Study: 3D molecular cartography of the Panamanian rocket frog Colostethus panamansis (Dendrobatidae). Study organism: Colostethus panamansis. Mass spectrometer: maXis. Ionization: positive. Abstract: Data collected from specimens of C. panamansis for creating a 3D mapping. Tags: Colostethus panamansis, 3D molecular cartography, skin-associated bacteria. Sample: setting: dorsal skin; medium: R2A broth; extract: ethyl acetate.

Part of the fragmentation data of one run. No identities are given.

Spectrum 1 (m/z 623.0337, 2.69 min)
mass       Intensity
=====================
289.945    43
331.955    66
351.961    84
393.971    171
413.977    110
415.971    105
455.988    158
457.983    50
475.993    211
477.989    308
540.006    810
541.011    100
558.017    286
623.033    999

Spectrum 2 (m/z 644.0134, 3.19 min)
mass       Intensity
=====================
149.060    124
201.157    61
258.926    54
506.208    44
513.390    38
518.012    53
520.231    39
602.050    56
644.009    999

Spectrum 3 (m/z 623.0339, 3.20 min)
mass       Intensity
=====================
125.990    47
289.942    55
331.953    90
351.960    64
393.971    201
413.979    114
415.972    115
455.987    170
475.995    185
477.989    291
540.006    848
541.008    112
558.018    315
623.032    999

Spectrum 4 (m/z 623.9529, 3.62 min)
mass       Intensity
=====================
539.987    43
540.061    45
621.995    982
622.094    999

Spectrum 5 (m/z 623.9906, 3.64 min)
mass       Intensity
=====================
478.058    22
539.975    50
540.087    47
621.993    999
622.117    937

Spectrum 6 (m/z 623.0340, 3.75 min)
mass       Intensity
=====================
289.941    50
331.953    112
351.958    64
393.970    171
413.977    110
415.972    97
455.986    193
457.983    49
475.993    174
477.990    336
540.006    853
541.008    92
558.018    243
623.032    999

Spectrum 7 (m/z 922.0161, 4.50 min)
mass       Intensity
=====================
338.878    55
644.019    49
645.003    68
922.018    999

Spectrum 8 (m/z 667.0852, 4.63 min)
mass       Intensity
=====================
247.036    55
331.949    63
428.905    51
476.046    63
522.127    60
539.971    55
540.044    60
558.017    62
621.904    110
621.987    999
622.082    958
622.992    53
623.051    202
624.010    59

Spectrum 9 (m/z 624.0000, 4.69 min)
mass       Intensity
=====================
477.968    21
478.033    22
539.977    56
540.063    59
621.998    999
622.094    989

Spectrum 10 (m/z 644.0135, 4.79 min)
mass       Intensity
=====================
149.064    119
332.942    45
521.997    51
550.917    50
602.018    63
615.771    52
644.013    999

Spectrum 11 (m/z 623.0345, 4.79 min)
mass       Intensity
=====================
289.941    58
331.955    95
351.959    82
393.970    211
395.965    52
413.977    137
415.972    119
455.989    166
475.994    184
477.989    309
540.006    809
541.008    102
558.015    291
623.031    999

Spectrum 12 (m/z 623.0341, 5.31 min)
mass       Intensity
=====================
289.943    60
331.952    117
351.962    90
373.964    49
393.970    203
413.976    134
415.973    126
455.990    164
475.993    229
477.989    338
540.006    887
541.009    106
558.017    289
623.031    999

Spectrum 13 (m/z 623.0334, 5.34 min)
mass       Intensity
=====================
289.951    84
331.956    186
351.952    101
393.974    245
413.973    144
415.964    173
455.990    189
458.001    85
476.002    270
477.996    338
540.010    999
541.007    110
558.005    312
558.033    287

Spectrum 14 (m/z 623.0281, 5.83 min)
mass       Intensity
=====================
289.937    59
331.948    81
351.961    56
393.966    150
413.977    93
415.967    113
455.988    139
475.989    184
477.989    278
540.011    826
540.998    114
541.023    110
558.010    226
623.034    999

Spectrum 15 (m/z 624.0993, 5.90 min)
mass       Intensity
=====================
393.963    26
394.027    27
455.978    22
456.057    31
475.992    24
476.063    33
477.980    46
478.062    58
539.992    119
540.088    122
558.003    49
558.095    46
622.016    999
622.120    959

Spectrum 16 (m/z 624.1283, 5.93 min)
mass       Intensity
=====================
393.972    35
413.978    25
455.986    26
456.004    26
475.994    37
478.001    48
540.000    140
558.026    44
558.041    44
622.025    960
622.062    999

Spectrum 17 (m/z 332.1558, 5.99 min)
mass       Intensity
=====================
105.035    193
106.037    21
149.060    999
150.065    123
151.113    26
274.877    23
279.168    23
286.877    21
296.900    23
303.198    21

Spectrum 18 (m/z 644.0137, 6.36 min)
mass       Intensity
=====================
149.062    50
189.015    41
430.925    41
541.682    52
575.828    41
602.031    126
644.012    999

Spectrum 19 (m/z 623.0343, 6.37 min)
mass       Intensity
=====================
287.947    54
331.955    111
351.962    70
353.956    56
393.971    191
413.977    131
415.973    137
455.986    161
475.993    196
477.990    352
540.007    890
541.008    118
558.017    313
623.032    999

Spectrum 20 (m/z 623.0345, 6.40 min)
mass       Intensity
=====================
287.948    50
289.939    61
331.955    95
351.960    64
393.971    158
413.975    112
415.972    103
455.989    146
475.994    195
477.989    328
540.006    788
541.008    105
558.016    263
623.032    999

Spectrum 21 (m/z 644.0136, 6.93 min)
mass       Intensity
=====================
339.773    71
380.962    65
418.894    77
439.263    53
450.886    57
455.877    56
457.786    51
458.323    64
465.711    84
514.199    60
602.014    115
603.031    59
608.661    91
644.009    999

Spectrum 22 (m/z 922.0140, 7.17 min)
mass       Intensity
=====================
622.035    70
624.048    49
644.001    43
688.659    43
705.989    46
734.753    41
789.984    56
842.714    57
922.017    999

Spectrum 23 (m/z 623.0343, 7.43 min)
mass       Intensity
=====================
289.943    70
331.952    115
351.961    77
393.970    225
413.978    145
415.972    132
455.988    187
457.980    64
475.994    222
477.989    372
540.006    940
541.007    137
558.016    301
623.031    999

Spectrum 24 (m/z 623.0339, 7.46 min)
mass       Intensity
=====================
289.942    72
331.953    111
351.960    69
393.970    195
413.976    159
415.973    130
455.988    215
457.984    67
475.994    207
477.988    349
540.006    940
541.008    114
558.017    295
623.031    999

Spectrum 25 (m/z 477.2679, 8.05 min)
mass       Intensity
=====================
218.117    62
221.178    45
237.107    86
238.148    71
266.172    116
276.166    78
294.169    164
295.180    43
312.841    43
414.198    102
430.162    49
432.206    929
433.208    253
477.264    999

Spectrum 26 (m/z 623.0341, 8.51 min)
mass       Intensity
=====================
289.942    82
331.954    121
351.959    78
393.972    204
413.977    136
415.972    160
455.985    215
457.981    87
475.993    227
477.988    379
540.006    914
541.008    118
558.018    344
623.032    999

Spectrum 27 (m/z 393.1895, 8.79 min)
mass       Intensity
=====================
121.066    69
121.101    77
137.058    119
140.071    66
167.070    87
179.105    67
181.050    77
201.129    102
230.952    88
236.086    85
318.959    72
335.110    84
375.187    93
393.190    999

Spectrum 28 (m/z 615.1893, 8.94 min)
mass       Intensity
=====================
209.076    25
301.074    113
319.169    24
335.145    23
335.187    25
337.104    999
337.171    41
338.110    232
339.115    46
339.180    72
355.112    23
367.213    26
499.174    31
613.335    27

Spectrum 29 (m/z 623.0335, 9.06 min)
mass       Intensity
=====================
289.942    63
331.952    91
351.958    77
353.959    59
393.971    229
413.975    149
415.971    117
455.986    170
475.995    205
477.988    324
540.006    874
541.008    97
558.014    293
623.031    999

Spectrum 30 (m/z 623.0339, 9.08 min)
mass       Intensity
=====================
269.936    66
289.943    80
331.955    116
351.960    73
393.971    187
413.976    133
415.971    137
455.983    150
475.998    230
477.988    329
540.006    850
541.011    120
558.016    322
623.034    999
